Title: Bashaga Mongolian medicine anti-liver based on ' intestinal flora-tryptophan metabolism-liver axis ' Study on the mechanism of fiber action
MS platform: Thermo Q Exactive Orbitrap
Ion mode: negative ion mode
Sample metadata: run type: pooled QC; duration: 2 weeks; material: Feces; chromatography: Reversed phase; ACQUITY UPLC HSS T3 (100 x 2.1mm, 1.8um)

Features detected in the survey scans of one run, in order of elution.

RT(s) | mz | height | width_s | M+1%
5 | 309.856 | 1.2e5 | 52 | -
12 | 145.930 | 1.6e5 | 66 | -
14 | 189.850 | 5.5e4 | 52 | -
14 | 350.783 | 2.3e4 | 26 | -
16 | 326.846 | 1.2e5 | 52 | -
16 | 376.793 | 4.0e4 | 50 | -
18 | 125.872 | 3.9e5 | 13 | -
25 | 246.895 | 5.4e4 | 48 | -
27 | 102.947 | 1.1e5 | 52 | -
27 | 226.909 | 7.9e4 | 50 | -
27 | 152.894 | 3.5e4 | 48 | -
27 | 368.773 | 3.2e4 | 43 | -
27 | 339.877 | 2.3e4 | 22 | -
29 | 146.922 | 1.5e5 | 39 | -
33 | 420.814 | 4.6e4 | 46 | -
36 | 153.899 | 3.2e4 | 24 | -
38 | 247.892 | 1.7e5 | 52 | -
38 | 251.851 | 2.7e4 | 46 | -
38 | 159.886 | 2.5e4 | 15 | -
40 | 163.928 | 1.3e5 | 48 | -
40 | 249.892 | 4.8e4 | 46 | -
40 | 223.848 | 2.3e4 | 17 | -
42 | 277.869 | 2.9e4 | 15 | -
44 | 145.922 | 2.9e4 | 22 | -
46 | 102.932 | 2.4e4 | 17 | -
49 | 125.872 | 4.2e5 | 32 | -
49 | 307.856 | 2.2e5 | 52 | -
49 | 136.909 | 5.6e4 | 43 | -
49 | 316.778 | 4.7e4 | 15 | -
49 | 349.867 | 2.3e4 | 22 | -
51 | 146.938 | 5.0e5 | 52 | -
51 | 324.846 | 1.2e5 | 50 | -
51 | 366.776 | 5.8e4 | 48 | -
51 | 297.827 | 5.7e4 | 30 | -
51 | 305.840 | 4.3e4 | 7 | -
51 | 314.817 | 4.1e4 | 41 | -
51 | 223.826 | 3.3e4 | 33 | -
55 | 136.891 | 2.2e5 | 15 | -
55 | 100.932 | 1.7e5 | 23 | -
55 | 277.904 | 1.7e5 | 6 | -
55 | 320.886 | 1.0e5 | 15 | -
57 | 148.949 | 3.9e5 | 12 | -
57 | 230.909 | 3.2e5 | 10 | -
57 | 131.978 | 1.9e5 | 8 | -
57 | 413.864 | 1.6e5 | 12 | -
57 | 428.840 | 1.3e5 | 15 | -
59 | 476.921 | 5.0e5 | 8 | -
59 | 156.962 | 4.6e5 | 8 | -
59 | 270.943 | 3.6e5 | 8 | -
59 | 234.935 | 3.4e5 | 8 | -
59 | 304.915 | 3.4e5 | 12 | -
59 | 216.969 | 3.1e5 | 8 | -
59 | 147.973 | 3.0e5 | 8 | -
59 | 443.909 | 2.4e5 | 8 | -
59 | 292.930 | 1.5e5 | 8 | -
61 | 102.987 | 1.3e5 | 8 | -
63 | 526.841 | 3.9e5 | 10 | -
63 | 228.969 | 1.7e5 | 10 | -
63 | 173.925 | 1.6e5 | 66 | -
63 | 345.889 | 1.1e5 | 15 | -
63 | 118.965 | 7.7e4 | 10 | -
63 | 178.948 | 7.0e4 | 12 | -
65 | 190.928 | 3.5e5 | 11 | -
65 | 446.902 | 2.3e5 | 6 | -
67 | 173.104 | 4.4e5 | 8 | -
67 | 241.092 | 1.5e5 | 6 | -
70 | 172.957 | 1.9e5 | 6 | -
72 | 307.151 | 1.3e5 | 8 | -
74 | 175.072 | 5.1e5 | 10 | -
74 | 306.999 | 5.0e5 | 10 | -
74 | 305.064 | 4.9e5 | 6 | -
74 | 317.147 | 4.7e5 | 10 | -
74 | 289.141 | 4.0e5 | 10 | -
74 | 205.082 | 3.9e5 | 8 | -
74 | 253.056 | 3.8e5 | 8 | -
74 | 132.899 | 3.7e5 | 10 | -
74 | 158.846 | 3.5e5 | 8 | -
74 | 334.126 | 3.2e5 | 8 | -
74 | 270.911 | 3.2e5 | 8 | -
74 | 157.061 | 3.1e5 | 10 | -
74 | 154.017 | 2.7e5 | 10 | -
74 | 137.891 | 2.7e5 | 8 | -
74 | 204.087 | 2.7e5 | 12 | -
74 | 203.798 | 2.6e5 | 8 | -
74 | 202.083 | 2.6e5 | 8 | -
74 | 277.051 | 2.6e5 | 8 | -
74 | 333.059 | 2.6e5 | 10 | -
74 | 302.136 | 2.5e5 | 10 | -
74 | 319.115 | 2.5e5 | 12 | -
74 | 261.979 | 1.9e5 | 8 | -
74 | 390.152 | 1.6e5 | 10 | -
74 | 259.022 | 1.4e5 | 8 | -
74 | 355.118 | 1.4e5 | 8 | -
74 | 222.098 | 1.2e5 | 14 | -
74 | 284.125 | 1.1e5 | 10 | -
74 | 243.790 | 8.6e4 | 8 | -
74 | 164.926 | 8.6e4 | 10 | -
74 | 131.045 | 7.0e4 | 8 | -
76 | 235.942 | 4.8e5 | 10 | -
76 | 196.028 | 4.5e5 | 12 | -
